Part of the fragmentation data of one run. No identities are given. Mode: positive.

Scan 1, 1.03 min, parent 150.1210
104.008 12
106.006 8
107.070 15
120.086 9
122.023 14
134.095 38
134.133 6
134.952 11
135.104 100
135.135 10
136.105 9

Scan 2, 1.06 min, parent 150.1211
93.031 11
93.066 11
101.958 11
105.056 11
106.904 5
115.062 10
116.927 9
117.069 12
124.918 14
132.967 12
134.096 63
134.846 7
135.104 100
135.128 19
136.109 17
148.105 13

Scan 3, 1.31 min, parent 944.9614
166.059 100
199.063 56
251.085 87
425.819 32
676.758 53
698.809 69
750.772 44
754.955 74
763.828 56
771.791 47
930.194 60
934.649 45

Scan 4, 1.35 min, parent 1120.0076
193.808 5
195.210 9
199.057 100
201.076 10
211.997 8
213.103 12
304.264 12
436.281 17
830.656 10
866.687 14
919.953 8
943.996 24
944.040 16
944.972 13
972.207 12
972.747 9
979.150 9
995.735 7

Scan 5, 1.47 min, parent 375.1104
160.995 11
161.916 8
161.934 3
182.906 5
199.056 100
200.196 6
211.815 6
215.887 9
216.065 12
222.953 6
227.090 5
227.126 7
229.930 9
239.932 8
245.922 10
249.006 6
261.070 9
272.886 10
283.015 4
285.885 15
288.850 8
340.910 10
347.026 8

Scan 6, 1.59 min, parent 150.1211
91.049 4
93.070 12
98.974 15
105.070 12
108.072 13
116.985 12
120.076 40
121.082 19
122.017 8
122.093 16
134.096 74
135.103 100
136.103 24
138.958 16

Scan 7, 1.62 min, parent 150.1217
92.051 16
106.064 13
115.054 15
116.985 17
119.072 12
120.080 12
134.061 12
134.095 75
134.937 14
135.103 100
136.109 32
148.108 10
150.125 40

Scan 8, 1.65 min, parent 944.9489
124.840 67
184.092 61
703.379 56
788.777 100
792.700 68

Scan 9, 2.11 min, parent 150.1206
93.072 13
97.988 16
104.008 16
106.066 15
107.075 14
116.929 5
117.067 15
118.983 16
120.082 30
121.083 18
121.993 16
128.990 19
132.073 16
134.096 68
134.939 16
135.103 100
136.106 15

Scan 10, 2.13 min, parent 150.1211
91.055 15
93.071 20
98.976 11
117.075 18
118.066 14
120.081 16
122.098 13
132.080 11
134.096 79
135.103 100
136.111 17
137.113 13

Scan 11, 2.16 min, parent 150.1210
106.064 14
118.066 14
120.079 26
122.017 9
122.100 13
134.095 77
134.938 24
134.999 12
135.103 100
135.123 16
136.106 14
148.110 12
150.124 29

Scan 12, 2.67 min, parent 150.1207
91.059 12
100.952 11
107.085 13
108.078 8
117.073 13
120.079 21
121.089 11
122.094 7
124.074 12
133.086 15
134.097 56
134.959 4
135.103 100
136.105 52
136.150 5
137.130 6

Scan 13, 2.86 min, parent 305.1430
100.990 74
107.048 84
133.025 56
133.103 72
145.024 74
148.074 75
150.091 69
155.084 76
179.019 79
179.043 93
181.012 81
196.846 90
198.915 62
201.059 87
212.912 88
217.989 81
220.021 100
220.890 57
222.033 62
226.905 66
235.029 60
255.104 71
257.066 91
258.059 60
261.930 78
286.987 88
287.176 74
302.321 59

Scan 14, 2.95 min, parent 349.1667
101.948 73
142.058 70
154.995 81
156.911 86
162.073 59
164.923 81
169.020 89
170.017 93
174.997 77
188.009 47
189.100 50
191.070 71
200.884 81
203.113 46
209.076 56
215.028 91
216.920 57
218.135 66
226.911 81
236.085 53
237.899 94
239.122 100
258.904 74
258.926 76
261.195 71
270.884 80
313.206 50
332.097 70

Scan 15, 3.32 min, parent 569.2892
135.038 76
172.989 57
184.069 77
195.063 72
241.111 73
253.099 74
267.069 63
279.115 58
281.027 68
291.115 82
298.090 70
307.150 89
329.097 58
351.135 66
352.965 62
364.214 74
366.950 70
397.880 100
414.241 80
422.983 89
423.761 76
430.891 80
456.872 68
474.982 86
475.086 61
507.011 65
516.203 92
557.729 78

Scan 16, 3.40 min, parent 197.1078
91.053 20
93.072 25
103.056 72
105.034 21
105.070 100
106.076 49
107.085 55
108.090 21
109.107 23
117.068 20
118.075 19
119.083 21
121.066 18
122.949 19
125.061 22
131.087 23
132.055 18
133.075 19
133.102 67
134.941 19
138.953 20
139.945 24
140.962 22
146.073 34
151.002 18
151.117 24
156.963 30
161.092 19

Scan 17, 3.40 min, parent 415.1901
125.982 5
136.055 4
149.064 5
169.012 4
172.860 5
173.046 4
179.107 4
192.887 4
207.103 4
208.072 4
211.095 4
219.097 100
220.101 17
221.111 4
223.131 4
227.067 5
234.135 5
237.025 4
237.109 19
238.114 4
241.034 5
241.102 4
256.074 4
284.057 5
285.105 4
334.066 5
353.196 5
363.181 4

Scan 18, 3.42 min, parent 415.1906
113.020 10
127.011 11
152.952 9
156.976 8
158.957 11
205.072 9
214.142 9
219.099 100
220.104 20
222.900 8
225.110 10
231.055 8
239.108 8
241.000 10
247.983 9
250.900 8
261.121 9
263.009 8
265.088 8
266.994 10
283.960 8
294.886 9
297.094 11
304.095 12
306.954 9
337.136 9
340.051 8
415.185 8

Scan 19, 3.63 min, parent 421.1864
91.053 32
93.068 30
99.049 27
119.085 27
123.083 28
134.992 27
151.994 31
154.943 26
160.973 33
171.106 31
174.957 28
183.032 26
198.115 31
204.008 26
217.126 31
222.148 30
237.102 39
283.846 27
286.141 28
303.103 30
305.078 31
310.995 31
331.184 29
334.157 30
345.012 27
349.180 100
351.195 28
373.044 34

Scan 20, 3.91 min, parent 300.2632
109.100 18
123.118 16
136.929 17
138.970 16
140.144 100
141.147 23
141.167 18
147.064 22
155.034 19
155.069 17
163.116 16
165.028 15
170.048 16
171.123 19
179.005 17
183.140 16
187.058 16
189.050 17
192.925 15
201.098 17
207.083 16
209.069 22
211.057 17
211.158 16
227.099 17
238.061 19
257.241 18
264.232 18

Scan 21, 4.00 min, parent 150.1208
86.101 3
91.056 4
93.054 3
93.070 3
94.063 4
103.050 3
105.013 4
107.075 4
112.007 5
115.047 3
116.051 4
116.996 5
117.069 3
120.080 18
121.083 4
122.098 4
131.073 4
132.078 4
134.096 44
134.137 3
135.104 100
135.904 3
136.104 11
137.144 3
148.115 4

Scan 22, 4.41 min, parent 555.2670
167.100 9
171.087 12
184.084 9
197.077 8
211.978 9
237.141 8
255.123 8
263.154 10
280.133 10
285.135 8
289.142 100
290.049 9
290.150 21
291.154 13
291.182 8
292.141 9
305.137 8
311.146 8
330.160 8
334.073 9
341.951 11
360.146 10
364.236 8
378.131 10
385.071 9
417.215 8
447.271 9
553.352 11

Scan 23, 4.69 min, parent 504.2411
95.089 58
100.988 56
104.105 100
133.066 52
140.141 52
161.094 87
211.022 49
238.120 54
240.148 52
272.170 57
305.133 50
311.079 52
334.244 53
336.266 51
342.146 65
359.157 50
387.206 63
393.094 53
397.078 63
398.264 51
412.675 50
413.289 55
415.092 51
442.318 68
445.200 65
474.258 51
486.258 78
486.765 61

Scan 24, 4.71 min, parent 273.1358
91.057 52
95.085 59
103.012 60
107.083 79
117.997 55
149.049 53
159.114 74
161.030 64
163.088 55
179.053 59
181.074 55
190.080 54
206.109 56
217.113 61
226.122 59
226.152 55
227.795 60
229.086 57
235.116 60
242.193 66
244.135 100
253.137 86
271.183 81

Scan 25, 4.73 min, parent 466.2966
145.098 23
158.079 23
161.131 18
183.114 20
187.111 19
198.110 44
199.145 21
200.150 17
201.160 17
209.131 27
210.131 22
213.164 19
216.184 17
224.123 19
227.141 37
227.178 28
228.142 17
229.159 16
237.162 16
293.224 16
295.238 24
309.254 16
319.239 59
320.233 17
337.251 100
338.288 17
412.283 77
413.283 25

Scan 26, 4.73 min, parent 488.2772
147.116 51
181.050 54
203.172 50
208.020 62
213.059 50
214.086 46
216.925 53
233.155 47
277.129 55
289.096 59
292.068 63
306.075 66
308.839 55
318.976 59
349.197 46
365.071 45
369.407 58
373.977 56
413.262 88
414.258 73
430.071 54
431.286 61
452.283 43
453.261 50
470.288 100
471.288 44
474.711 52
485.285 58

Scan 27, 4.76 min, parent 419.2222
111.048 2
124.041 2
139.012 2
149.008 2
177.992 2
181.122 4
199.111 2
211.054 2
211.092 2
221.114 100
222.116 18
224.137 2
228.987 2
238.026 2
239.123 11
240.131 2
255.087 2
262.902 2
273.102 4
277.143 2
291.124 2
305.126 3
319.382 2
362.180 2

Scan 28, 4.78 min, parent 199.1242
90.981 13
91.055 39
97.066 17
98.066 16
105.069 46
107.050 20
107.085 15
111.009 13
111.045 91
111.078 13
113.046 14
115.056 35
117.069 13
120.101 13
122.080 15
125.058 100
127.078 15
128.059 23
129.071 17
132.953 16
135.082 35
135.118 30
148.089 34
158.971 14
163.114 14
165.108 13
174.979 14
176.975 17

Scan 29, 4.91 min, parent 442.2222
136.039 11
153.012 15
167.039 11
185.133 10
187.036 13
197.108 13
201.054 13
206.088 11
222.912 13
226.068 100
227.071 31
239.036 13
239.175 13
265.102 11
267.990 14
275.080 11
277.094 11
277.187 11
279.092 12
293.098 10
310.322 13
323.107 12
325.953 11
339.189 11
345.112 11
381.164 12
387.210 11
397.193 11

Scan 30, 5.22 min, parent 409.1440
101.944 60
141.012 73
142.065 80
143.109 63
155.072 75
177.131 67
179.109 60
191.100 76
209.053 77
209.119 63
215.060 68
233.120 84
240.189 68
247.160 60
290.222 64
295.221 93
306.101 69
307.129 79
315.186 72
330.084 67
330.131 100
341.223 76
346.167 64
357.191 73
362.954 72
363.182 67
365.830 65
407.276 71

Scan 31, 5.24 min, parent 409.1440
107.965 76
109.063 73
117.067 66
121.074 66
135.115 66
151.112 68
153.049 81
160.981 78
177.086 81
185.058 68
190.062 67
193.122 72
194.108 70
234.066 72
235.121 68
265.105 67
269.959 99
279.216 86
288.960 63
289.109 78
291.122 66
308.051 82
319.195 63
341.234 67
353.104 66
363.277 73
407.224 100
407.288 70

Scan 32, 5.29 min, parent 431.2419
125.132 77
131.088 65
133.100 70
134.918 61
135.118 71
141.071 72
147.047 57
149.130 56
159.082 61
162.921 63
171.143 58
173.046 66
181.083 58
206.085 59
217.017 90
225.077 70
226.174 71
233.126 61
235.136 71
251.197 81
252.096 63
287.160 100
303.124 72
308.893 84
341.105 84
342.120 58
344.939 75
371.209 68

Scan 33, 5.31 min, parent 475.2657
105.068 88
107.084 77
107.968 72
111.002 77
125.063 76
135.001 81
144.101 84
145.106 77
173.099 82
181.150 92
208.061 77
213.173 70
241.034 78
241.149 81
247.097 91
254.199 87
295.091 84
297.098 72
299.156 89
349.191 89
361.121 80
389.041 84
389.225 81
391.171 100
393.197 72
398.893 81
401.213 72
409.189 95

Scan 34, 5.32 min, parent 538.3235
124.987 20
137.058 17
141.137 17
146.984 17
158.972 16
184.073 100
185.071 17
193.116 18
214.920 19
220.109 27
225.110 17
239.113 22
247.172 17
249.113 18
300.183 22
301.107 18
309.229 21
329.134 20
364.293 17
367.213 17
375.196 17
386.200 16
421.107 20
453.289 18
490.262 20
499.235 17
518.340 16
521.337 19

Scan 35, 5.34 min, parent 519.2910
104.108 64
131.083 65
137.130 81
151.112 70
201.048 60
227.100 65
230.925 94
245.043 61
275.126 64
291.899 60
307.181 63
312.879 75
322.981 68
336.858 74
341.984 76
351.194 74
362.870 68
364.153 63
369.229 85
374.186 70
380.907 73
395.478 73
402.226 63
406.180 100
417.057 74
431.263 81
437.085 68
501.274 65

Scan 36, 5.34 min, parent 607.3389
95.085 56
137.055 61
183.081 82
290.168 40
304.977 47
306.195 38
308.228 52
331.934 55
343.056 44
345.160 40
347.174 39
352.247 49
354.878 42
378.123 50
379.196 49
394.117 50
426.272 41
429.013 53
433.166 50
437.268 43
445.219 40
450.184 44
473.032 45
535.770 50
537.333 42
560.293 40
573.785 42
605.358 100

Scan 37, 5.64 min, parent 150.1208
91.053 2
92.049 3
92.063 2
94.069 2
104.049 4
107.073 9
118.065 2
119.072 4
120.081 22
120.106 2
121.030 3
121.084 2
122.096 3
133.087 2
134.096 62
134.943 2
135.104 100
136.105 15
138.087 2
139.069 2

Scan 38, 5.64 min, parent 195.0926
92.045 17
95.051 48
96.054 13
110.977 16
121.028 100
122.036 28
122.847 5
123.079 9
134.939 12
135.126 18
139.045 12
140.040 10
149.060 14
151.137 11
152.948 18
167.070 15
168.960 13
169.017 14

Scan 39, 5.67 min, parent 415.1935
99.046 12
107.086 19
117.072 16
119.085 100
119.111 11
123.077 14
135.079 36
147.064 13
149.091 11
153.054 16
158.995 16
180.072 14
180.976 11
207.121 17
221.017 16
236.150 11
246.872 11
258.949 18
269.027 12
279.891 12
279.951 14
313.210 12
315.875 12
323.197 13
325.207 11
326.914 14
332.203 11
355.163 12

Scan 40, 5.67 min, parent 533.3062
95.050 65
97.069 62
116.057 53
153.009 53
181.987 62
194.930 54
200.955 58
209.010 74
218.168 69
266.049 61
273.150 55
309.159 83
310.915 79
331.181 69
345.209 65
346.267 73
368.255 56
375.162 55
402.239 54
406.297 67
437.187 100
438.181 67
493.286 69
495.295 60
513.459 56
515.309 64
515.436 63
531.220 65

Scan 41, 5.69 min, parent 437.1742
107.048 80
112.083 68
135.122 62
137.097 74
138.099 65
150.025 74
155.084 69
158.097 66
165.018 64
165.084 75
171.060 66
184.076 74
198.990 71
230.021 64
235.134 56
263.135 65
272.032 69
277.144 84
277.183 61
283.974 56
297.187 74
304.887 84
335.173 59
337.110 69
337.238 100
351.146 79
391.305 61
422.165 62

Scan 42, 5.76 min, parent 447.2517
126.035 4
173.018 4
175.087 4
175.145 5
181.097 4
201.011 4
205.092 6
213.127 4
229.039 6
234.953 7
235.072 5
235.129 100
236.132 26
236.165 5
253.140 11
259.055 4
261.086 5
269.108 7
270.109 5
271.144 5
301.144 5
312.890 4
326.267 5
331.003 5
335.115 4
409.278 5
415.190 4
445.304 5

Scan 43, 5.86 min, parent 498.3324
104.106 100
105.111 18
107.092 20
144.068 18
163.010 16
164.087 16
166.060 23
179.075 18
184.071 48
185.074 21
193.100 20
212.051 19
221.112 17
221.136 16
225.098 17
289.136 17
303.031 18
318.243 17
325.153 17
326.303 77
326.339 18
327.314 17
343.112 16
364.262 18
369.200 16
425.189 18
469.314 19
496.310 21

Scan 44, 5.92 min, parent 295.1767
95.087 18
107.085 19
109.067 30
133.098 19
134.950 17
137.023 20
137.059 100
137.090 19
143.035 25
143.085 17
145.096 20
152.112 16
153.093 21
156.094 22
157.105 34
158.924 17
163.007 18
167.111 22
169.015 16
169.103 19
170.085 17
173.017 19
173.043 16
186.025 22
191.072 19
197.097 18
208.035 16
211.115 18

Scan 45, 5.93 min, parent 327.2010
109.065 13
111.045 9
121.098 7
123.083 6
125.058 11
137.060 100
138.062 14
139.075 7
139.109 5
141.071 5
147.980 5
149.098 5
151.071 9
159.120 7
161.093 9
163.113 9
165.100 5
169.099 6
171.113 5
175.110 5
178.067 5
190.130 5
197.125 6
205.186 8
238.089 5
239.024 6
249.181 5
277.183 6

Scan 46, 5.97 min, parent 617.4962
137.132 12
142.122 14
200.180 11
200.208 12
223.093 13
225.128 13
242.123 13
309.169 14
312.119 11
314.268 13
316.223 23
320.255 100
320.326 15
321.259 28
322.288 11
336.230 12
381.199 12
403.197 12
410.269 11
436.990 15
444.149 11
451.241 11
460.166 11
499.827 13
510.788 10
517.253 11
579.147 11
586.411 13

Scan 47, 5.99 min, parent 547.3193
107.972 67
119.050 87
135.047 67
174.128 69
176.069 100
184.067 64
191.064 73
217.037 64
245.114 74
293.168 59
293.199 74
317.241 60
319.218 53
327.085 64
337.924 58
340.883 58
352.111 84
354.195 55
365.147 59
374.998 61
420.350 59
446.193 58
466.324 78
467.180 74
487.329 66
489.331 56
498.491 61
545.118 66

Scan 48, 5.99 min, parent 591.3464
120.079 48
123.079 38
133.086 52
140.065 35
157.015 41
158.961 100
181.080 42
184.064 44
191.127 38
194.093 44
261.149 52
286.945 37
340.215 36
370.843 37
403.204 36
417.271 40
419.233 45
438.195 48
439.208 43
443.242 41
470.239 39
488.315 37
490.843 39
511.307 38
520.379 35
543.294 51
561.290 38
588.840 35

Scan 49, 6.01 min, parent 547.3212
121.071 48
144.969 49
155.066 47
158.961 45
161.053 41
184.072 52
191.061 51
208.138 100
219.097 46
221.114 43
223.128 73
237.031 40
259.089 47
259.182 47
264.052 44
270.023 37
277.176 44
295.004 46
318.987 46
320.254 52
333.200 41
365.121 52
485.206 41
487.263 44
489.208 42
489.306 39
511.255 42
528.313 44

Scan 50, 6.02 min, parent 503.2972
111.084 60
137.141 65
147.114 50
173.085 51
179.069 82
185.987 50
188.071 54
211.088 50
213.952 51
221.129 57
243.170 50
247.171 53
265.111 59
297.196 57
299.985 52
328.198 62
347.674 58
357.796 50
361.239 74
377.214 54
378.088 55
389.224 63
403.755 73
443.249 51
443.540 55
450.225 51
469.402 67
501.329 100

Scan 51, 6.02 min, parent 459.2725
107.083 86
111.117 81
123.116 70
157.102 89
159.122 71
161.097 74
165.122 75
173.093 74
181.101 85
196.114 75
199.147 74
223.919 79
229.137 88
232.023 81
237.150 70
238.166 73
241.151 74
255.173 84
271.100 85
285.192 96
286.976 81
297.145 100
329.248 86
366.103 77
367.276 79
374.132 85
400.164 84
457.364 78

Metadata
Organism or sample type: Acropora yongei
Acquired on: maXis
Preparation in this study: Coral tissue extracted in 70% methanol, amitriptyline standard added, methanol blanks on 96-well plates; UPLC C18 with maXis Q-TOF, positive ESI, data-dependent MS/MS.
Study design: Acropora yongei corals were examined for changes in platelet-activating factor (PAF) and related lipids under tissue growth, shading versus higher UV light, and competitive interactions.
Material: coral tissue extract
Method: C18 UPLC, positive ESI, maXis Q-TOF
Extract: 70% methanol
Data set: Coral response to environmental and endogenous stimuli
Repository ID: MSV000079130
